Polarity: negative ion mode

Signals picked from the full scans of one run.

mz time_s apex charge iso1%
140.902 663 1.0e1 - -
154.940 663 4.1e0 - -
134.896 665 1.0e1 - -
156.896 666 2.7e1 - -
265.147 666 1.2e1 - -
202.896 666 1.0e1 - -
339.191 667 8.7e0 - -
256.825 667 7.1e0 - -
302.788 667 6.1e0 - -
161.895 668 2.3e1 - -
117.930 668 1.2e1 - -
103.922 668 9.1e0 - -
146.934 668 7.1e0 - -
158.896 669 1.9e1 - -
178.842 669 1.4e1 - -
118.926 669 1.1e1 - -
198.893 669 9.1e0 - -
144.891 670 2.4e1 - -
148.904 670 9.1e0 - -
100.933 671 2.4e1 - -
167.877 671 7.7e0 - -
114.933 671 6.1e0 - -
344.848 672 8.1e0 - -
199.843 672 4.1e0 - -
135.896 672 3.0e0 - -
178.846 673 9.1e0 - -
125.927 674 8.1e0 - -
134.890 674 6.3e0 - -
636.250 674 3.0e0 - -
101.968 675 8.8e0 - -
187.889 675 7.1e0 - -
104.930 675 5.1e0 - -
277.142 677 1.1e1 - -
176.857 677 9.1e0 - -
174.865 678 1.3e1 - -
184.897 678 5.8e0 - -
113.929 678 5.1e0 - -
513.316 678 5.1e0 - -
161.894 681 2.2e1 - -
181.890 681 6.1e0 - -
265.144 682 1.4e1 - -
178.842 683 1.2e1 - -
259.818 683 8.7e0 - -
114.936 683 8.4e0 - -
180.839 684 7.1e0 - -
142.880 685 9.4e0 - -
199.852 685 8.1e0 - -
637.169 685 3.0e0 - -
450.227 685 3.0e0 - -
319.757 687 6.1e0 - -
145.898 688 1.2e1 - -
161.891 690 2.0e1 - -
143.901 690 1.0e1 - -
101.968 690 6.7e0 - -
198.898 690 5.1e0 - -
117.929 691 2.1e1 - -
595.294 691 1.9e1 - -
174.864 691 1.8e1 - -
240.863 691 1.0e1 - -
148.903 691 6.1e0 - -
176.862 692 1.4e1 - -
134.893 692 1.1e1 - -
112.983 692 9.1e0 - -
142.888 693 1.1e1 - -
145.901 696 8.1e0 - -
277.182 697 8.1e0 - -
101.970 697 5.2e0 - -
164.897 699 1.9e1 - -
485.277 699 1.7e1 - -
297.155 700 1.2e1 - -
337.198 701 8.2e0 - -
270.858 703 8.1e0 - -
202.891 703 7.1e0 - -
134.864 703 4.1e0 - -
117.930 705 2.0e1 - -
161.894 705 1.9e1 - -
145.900 705 9.7e0 - -
137.009 706 1.2e1 - -
199.856 706 6.6e0 - -
256.821 706 5.1e0 - -
174.865 707 1.5e1 - -
125.931 707 6.9e0 - -
234.818 707 4.1e0 - -
128.932 707 3.0e0 - -
167.972 710 7.1e0 - -
305.790 711 5.1e0 - -
164.894 712 2.4e1 - -
140.899 713 1.4e1 - -
201.890 714 1.6e1 - -
161.892 715 1.9e1 - -
125.901 715 4.5e0 - -
118.927 717 1.2e1 - -
113.928 717 4.1e0 - -
156.893 718 2.2e1 - -
297.151 720 9.1e0 - -
146.895 721 2.5e1 - -
148.902 721 1.0e1 - -
202.897 721 8.1e0 - -
127.927 721 6.1e0 - -
429.812 721 4.1e0 - -
337.207 722 1.4e1 - -
188.885 722 7.1e0 - -
172.859 722 5.1e0 - -
112.986 723 1.3e1 - -
118.924 724 1.3e1 - -
340.863 725 6.1e0 - -
297.244 726 2.0e1 - -
158.893 726 1.8e1 - -
101.938 726 5.1e0 - -
174.865 728 1.9e1 - -
270.864 728 6.1e0 - -
431.221 730 7.1e0 - -
309.167 730 6.1e0 - -
854.508 730 3.0e0 - -
146.899 731 2.1e1 - -
202.890 732 1.0e1 - -
101.934 732 5.1e0 - -
122.969 735 2.9e1 - -
485.282 735 2.4e1 - -
144.891 736 2.4e1 - -
178.841 736 1.2e1 - -
167.976 736 4.1e0 - -
117.928 737 1.8e1 - -
143.900 737 1.1e1 - -
342.855 737 6.1e0 - -
161.894 738 1.8e1 - -
186.889 738 4.1e0 - -
189.855 739 6.1e0 - -
174.865 740 1.8e1 - -
154.945 740 1.0e1 - -
188.880 740 6.1e0 - -
167.877 741 7.1e0 - -
344.866 742 3.0e0 - -
486.284 744 1.6e1 - -
265.160 745 8.1e0 - -
169.878 747 6.1e0 - -
113.924 747 4.1e0 - -
160.891 748 2.4e1 - -
297.240 748 1.2e1 - -
199.848 748 7.1e0 - -
140.898 749 1.1e1 - -
165.041 750 9.1e0 - -
102.934 751 1.0e1 - -
117.929 752 2.1e1 - -
104.929 752 6.1e0 - -
176.855 753 1.1e1 - -
340.852 753 8.1e0 - -
545.169 754 2.5e1 - -
158.893 754 1.8e1 - -
590.134 754 1.4e1 - -
143.897 754 1.3e1 - -
251.165 754 9.1e0 - -
256.827 754 5.3e0 - -
201.887 755 8.1e0 - -
549.156 756 2.3e1 - -
586.158 756 1.5e1 - -
548.169 756 1.4e1 - -
136.895 756 7.1e0 - -
129.934 756 5.1e0 - -
379.152 757 2.4e1 - -
697.084 757 1.1e1 - -
164.894 758 2.1e1 - -
156.899 758 1.8e1 - -
101.931 758 8.2e0 - -
178.841 758 8.1e0 - -
137.008 759 1.4e1 - -
148.905 759 7.1e0 - -
136.891 760 9.1e0 - -
262.820 761 1.0e1 - -
261.811 761 7.1e0 - -
159.896 762 2.0e1 - -
146.896 762 1.9e1 - -
161.892 762 1.6e1 - -
146.930 762 1.1e1 - -
545.154 762 1.0e1 - -
156.895 763 2.0e1 - -
293.175 763 5.1e0 - -
117.926 764 2.2e1 - -
146.900 764 1.4e1 - -
143.901 764 1.0e1 - -
259.819 764 7.1e0 - -
140.902 765 1.1e1 - -
137.008 766 1.4e1 - -
125.930 767 1.0e1 - -
101.934 767 5.1e0 - -
144.924 768 9.3e0 - -
243.857 768 4.3e0 - -
295.225 770 7.1e0 - -
146.899 771 1.9e1 - -
342.862 771 8.1e0 - -
299.261 771 8.1e0 - -
250.865 772 4.1e0 - -
174.861 773 1.2e1 - -
259.825 773 6.1e0 - -
486.293 774 1.8e1 - -
134.894 774 1.2e1 - -
127.928 774 4.1e0 - -
446.243 775 2.5e1 - -
325.185 775 1.3e1 - -
178.846 775 1.1e1 - -
270.863 775 7.1e0 - -
167.879 775 6.1e0 - -
713.168 775 6.1e0 - -
190.885 777 1.0e1 - -
145.897 777 9.9e0 - -
486.282 778 1.7e1 - -
174.864 780 1.3e1 - -
309.178 781 1.0e1 - -
169.876 781 7.8e0 - -
184.890 781 7.1e0 - -
102.933 782 1.1e1 - -
242.818 782 6.1e0 - -
244.854 782 5.1e0 - -
140.902 783 8.1e0 - -
144.887 784 2.1e1 - -
368.980 784 7.1e0 - -
164.894 786 1.8e1 - -
176.855 787 1.4e1 - -
293.176 788 5.1e0 - -
309.171 789 1.4e1 - -
134.897 789 1.3e1 - -
344.858 789 8.1e0 - -
297.241 789 6.1e0 - -
160.893 791 2.8e1 - -
148.897 791 5.8e0 - -
156.896 792 1.7e1 - -
123.905 793 4.1e0 - -
164.897 794 1.9e1 - -
161.894 794 1.9e1 - -
137.009 794 8.9e0 - -
101.965 795 5.6e0 - -
142.891 796 1.6e1 - -
309.176 797 2.1e1 - -
174.868 797 1.5e1 - -
593.159 797 1.0e1 - -
187.886 797 6.2e0 - -
117.929 798 2.1e1 - -
325.185 798 1.2e1 - -
713.192 799 8.1e0 - -
201.892 800 1.0e1 - -
344.865 800 8.8e0 - -
158.893 801 1.9e1 - -
146.896 802 2.2e1 - -
112.985 802 1.7e1 - -
144.924 802 1.1e1 - -
140.899 802 8.9e0 - -
148.902 802 7.1e0 - -
353.215 802 5.1e0 - -
265.151 803 6.1e0 - -
925.230 803 5.1e0 - -
136.890 804 8.1e0 - -
102.934 805 1.5e1 - -
114.935 805 1.2e1 - -
145.896 805 6.1e0 - -
243.814 806 4.1e0 - -
159.891 807 1.9e1 - -
156.896 808 1.7e1 - -
713.167 809 7.1e0 - -
214.831 810 4.1e0 - -
421.239 811 3.0e0 - -
138.891 812 4.1e0 - -
156.893 813 1.9e1 - -
183.858 813 4.1e0 - -
167.878 814 1.2e1 - -
125.929 814 9.1e0 - -
140.896 814 6.1e0 - -
123.904 814 5.1e0 - -
457.810 814 4.1e0 - -
311.167 816 2.1e1 1 29
117.927 816 1.8e1 - -
714.186 818 5.1e0 - -
169.876 819 1.1e1 - -
199.850 819 6.1e0 - -
178.844 820 1.1e1 - -
381.227 820 1.1e1 - -
158.892 821 1.5e1 - -
555.286 821 4.1e0 - -
137.009 822 9.9e0 - -
136.897 822 8.1e0 - -
167.979 822 3.0e0 - -
201.889 823 1.3e1 - -
167.881 823 7.8e0 - -
117.924 824 1.5e1 - -
381.235 824 9.1e0 - -
340.850 824 5.1e0 - -
243.812 824 5.1e0 - -
262.829 825 1.2e1 - -
297.235 825 9.1e0 - -
143.897 827 1.2e1 - -
188.888 827 7.1e0 - -
137.013 827 6.1e0 - -
342.861 829 9.1e0 - -
169.878 829 7.1e0 - -
118.924 831 1.4e1 - -
104.932 831 5.1e0 - -
163.891 831 3.0e0 - -
118.928 832 1.4e1 - -
117.928 833 1.7e1 - -
714.193 833 6.1e0 - -
180.833 834 6.1e0 - -
146.898 835 1.6e1 - -
174.862 835 1.3e1 - -
125.927 836 9.3e0 - -
485.275 837 2.3e1 - -
143.902 837 9.1e0 - -
325.184 838 1.2e1 - -
167.878 838 8.1e0 - -
148.900 838 7.1e0 - -
101.966 838 6.9e0 - -
172.953 838 3.0e0 - -
134.894 839 1.4e1 - -
353.197 839 9.2e0 - -
297.244 839 6.7e0 - -
293.180 840 7.1e0 - -
101.932 840 7.1e0 - -
485.290 841 2.3e1 - -
201.895 841 1.0e1 - -
714.165 841 9.1e0 - -
156.895 842 2.2e1 - -
262.815 842 9.1e0 - -
140.899 842 8.1e0 - -
114.938 843 8.8e0 - -
925.214 845 1.4e1 - -
198.896 846 1.1e1 - -
190.894 846 5.1e0 - -
948.501 846 4.1e0 - -
161.897 847 1.4e1 - -
167.875 847 1.4e1 - -
174.865 847 1.1e1 - -
160.893 848 2.7e1 - -
145.898 848 9.1e0 - -
169.875 848 7.1e0 - -
137.010 849 1.1e1 - -
189.874 849 4.1e0 - -
483.277 850 2.1e1 - -
101.971 850 5.1e0 - -
164.892 851 1.9e1 - -
134.891 851 1.3e1 - -
713.190 851 1.1e1 - -
178.843 851 1.1e1 - -
654.270 852 6.1e0 - -
164.896 853 2.1e1 - -
118.929 853 1.4e1 - -
201.898 853 1.1e1 - -
198.890 853 1.0e1 - -
114.933 853 1.0e1 - -
142.940 853 5.1e0 - -
202.888 855 5.1e0 - -
156.897 856 1.5e1 - -
148.900 856 9.1e0 - -
113.928 856 7.1e0 - -
246.857 856 5.1e0 - -
234.817 856 4.1e0 - -
159.892 857 2.1e1 - -
154.946 857 7.1e0 - -
101.932 858 1.2e1 - -
925.211 858 9.5e0 - -
259.818 858 5.6e0 - -
127.930 860 5.1e0 - -
353.206 861 1.0e1 - -
142.886 862 1.7e1 - -
293.177 862 9.1e0 - -
244.867 862 8.1e0 - -
653.260 863 2.4e1 - -
485.276 863 1.8e1 - -
158.892 863 1.8e1 - -
145.897 863 8.0e0 - -
113.921 863 5.1e0 - -
1312.210 863 4.0e0 - -
518.957 864 5.1e0 - -
144.889 865 2.9e1 - -
123.902 865 1.1e1 - -
325.177 865 9.1e0 - -
172.958 865 4.1e0 - -
443.283 866 4.1e0 - -
167.872 866 4.1e0 - -
483.264 867 2.2e1 - -
102.933 867 9.1e0 - -
114.936 868 1.7e1 - -
280.237 868 5.1e0 - -
143.900 869 1.1e1 - -
101.932 871 7.1e0 - -
325.191 872 8.3e0 - -
159.895 873 2.2e1 - -
118.924 873 1.9e1 - -
713.188 874 1.9e1 - -
353.201 875 2.1e1 - -
125.928 875 8.6e0 - -
134.895 876 2.1e1 - -
118.927 876 1.2e1 - -
158.896 877 1.6e1 - -
244.863 877 1.2e1 - -
293.180 877 1.2e1 - -
200.853 877 1.0e1 - -
167.875 877 8.1e0 - -
171.878 877 7.6e0 - -
637.149 878 7.1e0 - -
143.897 879 9.1e0 - -
353.195 881 1.9e1 - -
199.853 881 1.3e1 - -
